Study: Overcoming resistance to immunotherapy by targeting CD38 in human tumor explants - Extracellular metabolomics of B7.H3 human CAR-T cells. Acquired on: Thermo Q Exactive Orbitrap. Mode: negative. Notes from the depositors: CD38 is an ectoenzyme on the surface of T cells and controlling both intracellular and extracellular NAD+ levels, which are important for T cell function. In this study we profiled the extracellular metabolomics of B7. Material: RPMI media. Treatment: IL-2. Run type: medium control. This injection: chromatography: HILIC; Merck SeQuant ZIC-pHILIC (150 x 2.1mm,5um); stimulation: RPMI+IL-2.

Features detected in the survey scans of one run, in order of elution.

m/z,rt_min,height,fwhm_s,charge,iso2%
501.022,10.57,7.3e5,6,-,-
74.007,10.57,4.9e5,7,-,-
276.972,10.57,4.9e5,6,-,-
417.051,10.57,4.6e5,12,-,-
369.042,10.57,4.4e5,6,-,-
413.033,10.57,4.2e5,7,-,-
294.082,10.57,4.0e5,9,-,-
449.053,10.57,3.3e5,8,-,-
151.984,10.59,2.5e6,12,-,-
440.997,10.59,5.1e5,9,-,-
117.997,10.59,4.9e5,7,-,-
249.026,10.59,2.4e5,14,-,-
424.041,10.61,2.1e6,13,-,-
358.975,10.61,8.8e5,8,-,-
131.994,10.61,5.1e5,14,-,-
248.978,10.61,4.6e5,7,-,-
265.056,10.61,3.3e5,20,-,-
439.030,10.61,3.0e5,7,-,-
175.984,10.63,1.4e6,15,-,-
379.032,10.63,8.2e5,23,-,-
423.021,10.63,7.9e5,6,-,-
310.978,10.63,5.9e5,6,-,-
330.952,10.63,5.7e5,7,-,-
86.025,10.63,5.2e5,37,-,-
408.955,10.65,4.8e5,5,-,-
242.030,10.65,4.6e5,10,-,-
434.970,10.65,3.7e5,7,-,-
366.974,10.65,3.3e5,6,-,-
148.061,10.65,2.5e5,27,-,-
394.959,10.67,2.5e6,6,-,-
245.006,10.67,9.9e5,8,-,-
176.926,10.67,7.9e5,7,-,-
312.977,10.67,7.7e5,5,-,-
393.962,10.67,6.5e5,5,-,-
304.991,10.67,6.5e5,13,-,-
138.019,10.67,3.3e5,14,-,-
194.935,10.69,1.3e6,8,-,-
314.992,10.69,8.2e5,23,-,-
295.985,10.69,7.8e5,6,-,-
410.919,10.69,5.9e5,7,-,-
426.818,10.69,5.0e5,12,-,-
116.035,10.69,4.3e5,14,-,-
136.962,10.69,4.2e5,24,-,-
219.175,10.69,3.9e5,468,-,-
245.971,10.69,3.8e5,12,-,-
140.035,10.69,3.1e5,39,-,-
386.973,10.69,3.0e5,10,-,-
139.980,10.69,2.7e5,13,-,-
526.831,10.69,2.6e5,13,-,-
176.943,10.71,1.5e6,10,-,-
88.988,10.71,1.2e6,28,-,-
140.976,10.71,1.0e6,12,-,-
412.869,10.71,7.4e5,12,-,-
330.879,10.71,6.8e5,14,-,-
652.757,10.71,6.5e5,13,-,-
412.969,10.71,3.6e5,8,-,-
706.814,10.71,3.0e5,13,-,-
176.950,10.71,2.8e5,6,-,-
572.789,10.71,2.8e5,13,-,-
176.962,10.71,2.4e5,8,-,-
139.040,10.71,2.4e5,21,-,-
488.876,10.73,2.4e6,10,-,-
586.854,10.73,1.7e6,9,-,-
496.862,10.73,1.1e6,16,-,-
684.833,10.73,7.6e5,9,-,-
154.998,10.73,6.3e5,10,-,-
782.811,10.73,5.9e5,8,-,-
255.912,10.73,5.7e5,12,-,-
554.779,10.73,4.9e5,9,-,-
156.936,10.73,4.0e5,12,-,-
880.787,10.73,3.8e5,6,-,-
274.140,10.73,3.3e5,7,-,-
307.078,10.73,2.8e5,12,-,-
201.935,10.73,2.5e5,9,-,-
510.859,10.75,1.5e6,14,-,-
96.974,10.75,1.3e6,10,-,-
96.965,10.75,1.0e6,10,-,-
397.889,10.75,1.0e6,14,-,-
96.995,10.75,9.8e5,7,-,-
732.723,10.75,9.2e5,8,-,-
134.943,10.75,8.0e5,12,-,-
96.980,10.75,7.0e5,8,-,-
232.902,10.75,6.2e5,13,-,-
538.818,10.75,6.1e5,13,-,-
618.786,10.75,5.8e5,12,-,-
96.960,10.75,5.5e5,9,-,-
80.963,10.75,4.8e5,12,-,-
222.040,10.75,4.1e5,9,-,-
360.875,10.75,4.1e5,19,-,-
308.057,10.75,3.7e5,10,-,-
495.866,10.75,3.6e5,9,-,-
276.885,10.75,3.5e5,7,-,-
237.902,10.75,3.2e5,9,-,-
196.061,10.75,3.2e5,10,-,-
386.835,10.75,2.9e5,7,-,-
280.909,10.75,2.8e5,23,-,-
236.056,10.75,2.7e5,21,-,-
166.051,10.75,2.7e5,15,-,-
238.899,10.75,2.5e5,8,-,-
806.756,10.75,2.4e5,10,-,-
132.946,10.77,2.1e6,12,-,-
198.917,10.77,1.9e6,15,-,-
96.972,10.77,1.8e6,14,-,-
316.868,10.77,1.5e6,9,-,-
175.024,10.77,1.0e6,19,-,-
103.003,10.77,9.0e5,16,-,-
172.025,10.77,6.5e5,10,-,-
608.835,10.77,6.3e5,13,-,-
428.856,10.77,6.0e5,17,-,-
202.932,10.77,5.7e5,10,-,-
96.958,10.77,5.4e5,10,-,-
296.869,10.77,4.5e5,10,-,-
634.746,10.77,4.5e5,9,-,-
432.856,10.77,3.7e5,17,-,-
716.764,10.77,3.1e5,10,-,-
116.983,10.77,2.9e5,20,-,-
168.066,10.77,2.4e5,36,-,-
394.846,10.79,9.2e5,10,-,-
474.812,10.79,8.7e5,9,-,-
110.024,10.79,8.5e5,35,-,-
131.046,10.79,7.5e5,22,-,-
234.913,10.79,6.7e5,27,-,-
175.946,10.79,5.7e5,13,-,-
256.909,10.79,4.3e5,10,-,-
182.046,10.79,3.7e5,12,-,-
122.966,10.79,3.3e5,13,-,-
80.965,10.79,3.1e5,94,-,-
78.961,10.79,2.7e5,7,-,-
256.917,10.79,2.5e5,7,-,-
216.915,10.79,2.4e5,13,-,-
610.801,10.81,2.5e6,16,-,-
314.880,10.81,1.6e6,10,-,-
534.803,10.81,6.7e5,22,-,-
300.909,10.81,5.3e5,10,-,-
296.894,10.81,2.7e5,13,-,-
518.843,10.81,2.7e5,14,-,-
240.051,10.81,2.4e5,17,-,-
135.945,10.83,1.3e6,21,-,-
130.051,10.83,1.0e6,67,-,-
118.951,10.83,7.8e5,17,-,-
436.827,10.83,6.3e5,20,-,-
137.940,10.83,5.3e5,22,-,-
154.014,10.83,3.2e5,17,-,-
136.949,10.83,2.8e5,22,-,-
142.014,10.84,4.4e5,12,-,-
333.059,10.84,3.9e5,12,-,-
179.046,10.86,5.5e5,9,-,-
632.783,10.86,4.0e5,14,-,-
371.025,10.86,3.8e5,29,-,-
349.021,10.88,2.5e6,9,1,-
376.020,10.88,2.4e6,10,-,-
394.031,10.88,1.8e6,9,-,-
275.021,10.88,1.3e6,6,-,-
362.005,10.88,1.2e6,8,-,-
318.015,10.88,1.0e6,7,-,-
332.030,10.88,6.9e5,8,-,-
193.035,10.88,6.2e5,20,-,-
238.976,10.88,6.0e5,9,-,-
381.048,10.88,5.5e5,23,-,-
348.025,10.88,5.4e5,9,-,-
236.040,10.88,5.1e5,13,-,-
221.060,10.88,5.0e5,10,-,-
187.024,10.88,3.4e5,10,-,-
491.048,10.88,3.0e5,6,-,-
393.047,10.88,2.9e5,17,-,-
200.943,10.88,2.8e5,28,-,-
171.012,10.88,2.7e5,30,-,-
351.037,10.90,2.1e6,8,1,-
141.019,10.90,9.8e5,21,-,-
274.980,10.90,9.2e5,13,-,-
281.970,10.90,8.2e5,9,-,-
350.041,10.90,6.5e5,8,-,-
458.852,10.90,6.0e5,20,-,-
305.032,10.90,4.9e5,9,-,-
423.058,10.90,4.8e5,10,-,-
380.943,10.90,4.6e5,8,-,-
113.035,10.90,4.6e5,38,-,-
532.840,10.90,4.5e5,13,-,-
247.026,10.90,3.4e5,7,-,-
410.954,10.90,3.3e5,9,-,-
412.969,10.90,2.7e5,8,-,-
274.024,10.90,2.5e5,5,-,-
441.068,10.92,1.3e6,12,1,-
427.053,10.92,1.1e6,12,-,-
215.032,10.92,9.1e5,13,-,-
299.014,10.92,8.8e5,12,-,-
429.024,10.92,7.8e5,9,-,-
159.029,10.92,7.6e5,25,-,-
205.052,10.92,6.2e5,10,-,-
336.886,10.92,3.9e5,12,-,-
440.072,10.92,3.9e5,12,-,-
197.894,10.92,3.7e5,10,-,-
177.040,10.92,3.4e5,14,-,-
189.004,10.92,3.3e5,12,-,-
181.071,10.92,3.2e5,27,-,-
378.886,10.92,3.0e5,10,-,-
630.818,10.92,2.7e5,12,-,-
239.077,10.92,2.5e5,8,-,-
419.065,10.92,2.5e5,7,-,-
364.056,10.94,2.0e6,8,-,-
